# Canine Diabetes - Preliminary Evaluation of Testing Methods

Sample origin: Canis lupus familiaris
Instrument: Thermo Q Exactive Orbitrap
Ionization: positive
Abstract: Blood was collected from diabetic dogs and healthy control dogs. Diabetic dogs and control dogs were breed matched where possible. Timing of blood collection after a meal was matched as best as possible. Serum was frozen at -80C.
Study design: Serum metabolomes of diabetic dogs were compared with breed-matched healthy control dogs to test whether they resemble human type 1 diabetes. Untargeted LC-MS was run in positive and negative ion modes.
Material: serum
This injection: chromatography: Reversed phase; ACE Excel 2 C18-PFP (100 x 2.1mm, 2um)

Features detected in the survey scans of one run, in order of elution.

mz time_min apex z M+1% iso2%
89.038 7.64 1.7e5 - - -
221.092 7.64 9.2e5 - - -
89.507 7.64 9.1e5 - - -
161.079 7.64 2.1e5 - - -
202.087 7.64 2.1e5 - - -
204.786 7.65 3.5e5 - - -
163.554 7.65 2.4e5 - - -
284.071 7.65 1.8e5 - - -
173.070 7.65 1.7e5 - - -
84.057 7.65 1.6e5 - - -
217.096 7.65 1.2e6 1 17 -
70.012 7.65 1.1e6 - - -
120.044 7.65 8.3e5 1 6 -
173.030 7.65 4.9e5 - - -
113.035 7.65 2.9e5 - - -
99.014 7.65 2.5e5 - - -
358.206 7.65 1.7e5 - - -
89.507 7.66 1.2e6 - - -
138.055 7.66 1.1e6 1 7 -
111.541 7.66 9.1e5 - - -
314.086 7.66 2.5e5 - - -
88.023 7.66 2.5e5 - - -
215.125 7.66 3.5e5 - - -
77.998 7.66 1.7e5 - - -
193.143 7.66 1.7e5 - - -
89.507 7.67 1.0e6 - - -
265.154 7.68 1.7e5 1 18 -
99.014 7.68 2.9e5 - - -
83.517 7.68 1.8e5 - - -
102.063 7.68 1.5e5 - - -
124.076 7.69 2.5e5 - - -
113.963 7.69 3.5e5 - - -
204.123 7.69 1.9e5 - - -
155.528 7.69 1.6e5 - - -
226.104 7.69 3.4e5 1 10 -
83.517 7.70 1.9e5 - - -
388.253 7.70 9.0e5 1 19 4
185.128 7.70 4.4e5 1 10 -
264.142 7.70 2.0e5 - - -
393.208 7.70 1.9e5 1 20 -
152.533 7.72 2.0e5 - - -
70.012 7.72 1.1e6 - - -
243.182 7.73 5.0e5 2 28 -
102.060 7.73 2.4e5 - - -
95.044 7.73 2.2e5 - - -
89.507 7.73 1.1e6 - - -
100.029 7.73 3.3e5 - - -
296.148 7.73 2.6e5 1 18 -
82.022 7.74 5.3e5 - - -
174.112 7.74 1.1e6 1 8 -
111.117 7.74 2.8e5 1 12 -
98.984 7.74 2.3e5 - - -
77.999 7.74 1.8e5 - - -
251.102 7.74 6.1e5 1 12 -
186.055 7.74 1.8e5 2 18 -
82.022 7.75 4.9e5 - - -
295.128 7.76 8.2e5 1 17 4
83.517 7.76 1.9e5 - - -
183.101 7.76 1.6e5 - - -
102.006 7.76 2.0e5 - - -
223.094 7.76 1.7e5 1 19 -
226.104 7.77 2.8e5 1 13 -
147.091 7.77 1.8e5 1 13 -
89.507 7.79 1.2e6 - - -
82.022 7.79 5.1e5 - - -
130.966 7.80 1.6e5 - - -
91.024 7.81 2.9e5 - - -
287.160 7.81 2.5e5 2 38 -
158.096 7.81 6.0e5 1 13 -
228.062 7.81 1.9e5 - - -
130.159 7.82 1.2e6 1 9 -
175.107 7.82 4.2e5 1 7 -
132.102 7.82 3.2e5 1 6 -
224.091 7.82 2.9e5 1 11 -
221.169 7.82 2.8e5 - - -
250.053 7.83 1.9e5 1 14 -
83.517 7.83 1.9e5 - - -
244.154 7.84 2.2e5 1 12 -
127.075 7.84 1.6e5 - - -
216.101 7.85 1.3e6 1 15 -
432.279 7.85 6.9e5 1 21 4
141.044 7.85 2.1e5 - - -
267.119 7.87 2.8e5 1 15 -
77.999 7.87 1.7e5 - - -
82.022 7.87 5.0e5 - - -
147.031 7.87 1.7e5 - - -
204.122 7.87 1.6e5 - - -
185.128 7.87 5.1e5 1 10 -
209.078 7.87 3.3e5 1 8 -
169.086 7.87 3.0e5 1 10 -
204.065 7.88 7.3e5 1 17 -
114.091 7.88 2.6e5 - - -
160.097 7.88 2.5e5 1 7 10
140.552 7.88 1.6e5 - - -
90.507 7.88 1.6e5 - - -
180.070 7.88 1.1e6 2 16 -
168.562 7.88 1.8e5 - - -
183.101 7.89 1.6e5 - - -
99.014 7.90 3.1e5 - - -
89.507 7.90 1.1e6 - - -
